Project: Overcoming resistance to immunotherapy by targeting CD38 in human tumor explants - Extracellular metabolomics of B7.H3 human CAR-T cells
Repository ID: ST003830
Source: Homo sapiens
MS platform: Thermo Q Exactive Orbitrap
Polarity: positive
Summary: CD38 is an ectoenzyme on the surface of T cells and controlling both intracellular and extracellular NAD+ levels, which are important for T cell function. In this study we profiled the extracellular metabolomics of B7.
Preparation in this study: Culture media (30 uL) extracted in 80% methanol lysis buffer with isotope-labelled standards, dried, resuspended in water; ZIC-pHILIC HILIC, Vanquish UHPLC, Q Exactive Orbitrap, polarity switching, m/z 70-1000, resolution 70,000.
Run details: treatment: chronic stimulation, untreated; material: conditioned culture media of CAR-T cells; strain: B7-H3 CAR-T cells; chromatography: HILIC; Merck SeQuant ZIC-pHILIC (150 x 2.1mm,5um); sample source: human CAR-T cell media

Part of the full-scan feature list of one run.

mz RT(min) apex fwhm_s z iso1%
201.984 11.85 1.2e6 13 - -
413.140 11.85 2.4e5 21 - -
238.038 11.87 4.3e5 11 - -
128.954 11.87 2.7e5 24 - -
320.109 11.91 3.2e5 16 1 13
619.167 11.95 2.0e6 13 1 21
147.113 11.95 7.2e5 18 - -
641.150 11.95 2.3e5 12 1 20
277.103 11.99 2.3e5 12 - -
123.040 12.01 1.3e6 65 1 11
164.067 12.03 7.0e5 55 1 10
195.025 12.03 3.4e5 8 - -
263.087 12.05 2.8e5 12 - -
249.072 12.09 5.6e5 11 1 10
262.888 12.11 8.1e5 7 - -
317.048 12.11 2.7e5 17 - -
278.862 12.11 2.3e5 19 - -
142.939 12.13 1.1e6 21 - -
201.040 12.15 1.3e6 14 - -
274.092 12.15 1.0e6 38 - -
657.236 12.15 6.4e5 38 1 31
292.103 12.15 5.2e5 39 1 13
312.093 12.17 3.2e5 13 - -
133.028 12.19 4.4e5 9 - -
137.983 12.21 5.4e5 13 - -
248.022 12.21 3.6e5 8 - -
252.977 12.21 2.7e5 9 - -
210.061 12.25 3.5e5 8 - -
353.998 12.25 2.6e5 12 1 20
297.057 12.27 6.1e5 14 1 15
256.030 12.27 5.2e5 15 1 12
183.965 12.30 3.4e5 20 - -
404.026 12.30 3.1e5 15 1 10
215.016 12.34 1.4e6 9 1 6
164.921 12.36 4.0e5 18 - -
191.139 12.46 1.0e6 13 1 11
163.108 12.48 4.8e5 16 - -
155.079 12.50 9.1e5 13 - -
177.087 12.50 4.2e5 15 - -
265.187 12.50 2.6e5 9 - -
389.033 12.50 2.4e5 13 - -
221.150 12.50 2.3e5 13 - -
315.152 12.52 1.4e6 15 - -
177.061 12.52 1.2e6 13 1 5
400.089 12.52 5.3e5 13 1 14
344.185 12.52 4.1e5 12 - -
331.133 12.54 2.4e5 11 - -
116.074 12.56 3.3e5 21 - -
133.092 12.58 4.6e5 18 - -
128.071 12.60 2.0e6 7 - -
189.135 12.60 2.0e6 20 - -
160.043 12.60 4.9e5 5 - -
114.066 12.62 6.8e5 6 - -
319.077 12.62 3.0e5 13 - -
313.016 12.72 2.5e5 11 - -
255.098 12.72 2.3e5 38 - -
144.102 12.79 6.2e5 19 1 9
289.151 12.81 5.2e5 34 1 13
142.948 12.83 3.5e5 52 - -
446.095 12.91 5.3e5 12 1 16
203.150 12.95 7.8e5 19 1 9
309.079 12.97 6.3e5 13 - -
428.084 12.99 3.7e5 23 - -
319.161 13.07 1.6e6 27 1 14
261.121 13.07 3.2e5 60 - -
166.071 13.11 1.1e6 32 - -
241.031 13.13 6.7e5 8 - -
165.088 13.13 5.6e5 64 - -
231.098 13.13 2.6e5 5 - -
124.087 13.15 7.9e5 103 - -
101.071 13.15 2.8e5 33 - -
148.061 13.17 5.6e5 32 - -
147.077 13.19 1.7e6 40 - -
309.129 13.21 7.4e5 6 1 14
342.140 13.21 4.3e5 13 - -
146.981 13.21 2.3e5 77 - -
128.954 13.23 6.0e5 50 - -
247.140 13.25 1.8e6 24 1 10
284.197 13.25 2.8e5 32 - -
343.115 13.27 2.4e5 13 - -
145.061 13.29 2.0e6 19 - -
290.123 13.29 1.4e6 69 1 14
104.071 13.31 2.2e6 57 - -
130.159 13.31 1.6e6 124 - -
487.214 13.31 6.5e5 14 1 18
272.113 13.31 5.7e5 79 1 19
133.105 13.31 4.3e5 77 - -
325.161 13.33 8.6e5 14 1 16
110.071 13.33 5.8e5 77 - -
168.139 13.33 4.3e5 92 - -
337.172 13.35 2.7e6 80 1 14
189.135 13.35 9.0e5 15 1 7
144.982 13.35 4.7e5 89 - -
388.175 13.39 3.6e5 14 - -
130.079 13.41 3.2e5 22 - -
714.812 13.41 2.6e5 4 - -
147.092 13.43 2.5e5 15 - -
845.369 13.44 2.8e5 9 - -
147.121 13.46 6.5e5 16 - -
147.065 13.46 5.5e5 13 - -
130.093 13.46 4.2e5 18 - -
147.104 13.46 4.2e5 18 - -
130.047 13.46 2.9e5 7 - -
363.047 13.46 2.3e5 27 - -
194.085 13.48 7.8e5 25 - -
132.077 13.48 2.4e5 81 - -
147.118 13.50 1.4e6 15 - -
359.164 13.50 1.1e6 18 1 16
130.081 13.50 9.0e5 16 - -
112.076 13.50 7.4e5 19 - -
130.106 13.50 4.9e5 19 - -
845.499 13.50 3.1e5 14 - -
315.200 13.50 2.9e5 14 - -
527.252 13.50 2.8e5 15 - -
714.476 13.50 2.4e5 19 - -
714.892 13.50 2.3e5 9 - -
779.336 13.50 2.3e5 18 - -
147.107 13.52 1.8e6 16 - -
214.091 13.52 1.2e6 23 - -
130.081 13.52 9.7e5 15 - -
130.090 13.52 9.0e5 13 - -
147.161 13.52 5.9e5 6 - -
714.642 13.52 3.9e5 14 - -
207.051 13.52 3.6e5 20 - -
130.126 13.52 3.3e5 13 - -
147.128 13.52 2.5e5 13 - -
582.273 13.54 6.1e5 34 1 26
99.092 13.54 4.3e5 19 - -
90.095 13.54 3.7e5 14 - -
779.609 13.54 3.2e5 9 - -
901.932 13.54 2.9e5 10 - -
912.532 13.54 2.5e5 7 - -
185.069 13.54 2.3e5 16 - -
191.103 13.56 1.0e6 15 1 14
714.727 13.56 7.3e5 9 - -
315.188 13.56 3.9e5 18 - -
101.107 13.56 3.9e5 18 - -
102.091 13.56 3.4e5 19 - -
100.076 13.56 3.2e5 26 - -
366.215 13.56 2.4e5 12 - -
234.077 13.58 9.1e5 85 - -
293.218 13.58 8.0e5 13 1 16
136.100 13.58 3.4e5 18 - -
360.196 13.58 2.9e5 15 - -
369.056 13.58 2.7e5 21 - -
111.092 13.58 2.4e5 20 - -
154.124 13.60 8.2e5 15 - -
147.125 13.60 3.0e5 8 - -
413.164 13.60 2.7e5 18 - -
117.102 13.60 2.3e5 19 - -
147.067 13.62 4.0e5 12 - -
263.146 13.62 3.8e5 87 - -
129.074 13.62 2.8e5 35 - -
119.090 13.62 2.5e5 94 - -
137.117 13.64 3.3e5 16 - -
155.107 13.64 3.0e5 93 - -
210.109 13.64 2.5e5 23 - -
600.284 13.66 2.9e5 30 - -
714.810 13.68 4.4e5 14 - -
231.069 13.72 3.2e5 18 - -
233.124 13.74 2.6e5 12 - -
157.109 13.80 6.5e5 6 - -
128.954 13.80 4.1e5 12 - -
104.107 13.87 5.2e5 6 - -
235.057 13.87 3.6e5 12 - -
714.558 13.87 3.6e5 9 3 108
415.177 13.87 2.9e5 7 - -
175.101 13.91 9.9e5 12 - -
179.091 13.91 8.5e5 35 - -
741.417 13.91 3.9e5 24 - -
388.202 13.91 2.9e5 31 - -
175.106 13.93 2.1e6 16 - -
567.307 13.93 7.3e5 10 - -
175.143 13.95 1.4e6 9 - -
178.127 13.95 5.4e5 23 - -
175.151 13.95 5.3e5 17 - -
546.328 13.95 4.8e5 24 - -
175.057 13.97 2.7e6 10 - -
70.065 13.97 2.7e6 12 - -
175.093 13.97 2.4e6 7 - -
83.060 13.97 1.7e6 30 - -
213.075 13.97 7.0e5 32 - -
74.024 13.97 5.1e5 8 - -
129.114 13.97 4.3e5 21 - -
735.409 13.97 4.1e5 14 - -
128.101 13.99 4.4e5 24 - -
235.098 13.99 3.5e5 21 - -
292.198 14.01 7.0e5 18 - -
131.129 14.03 9.1e5 27 - -
871.564 14.03 8.7e5 15 - -
73.063 14.03 5.6e5 12 - -
114.055 14.03 4.7e5 68 - -
524.346 14.05 1.4e6 16 - -
371.201 14.05 3.8e5 28 - -
779.791 14.05 3.6e5 10 - -
697.454 14.06 2.4e6 16 1 32
719.436 14.06 1.9e6 21 1 41
72.081 14.06 3.2e5 27 - -
112.087 14.08 2.6e6 42 1 8
114.103 14.08 1.8e6 25 - -
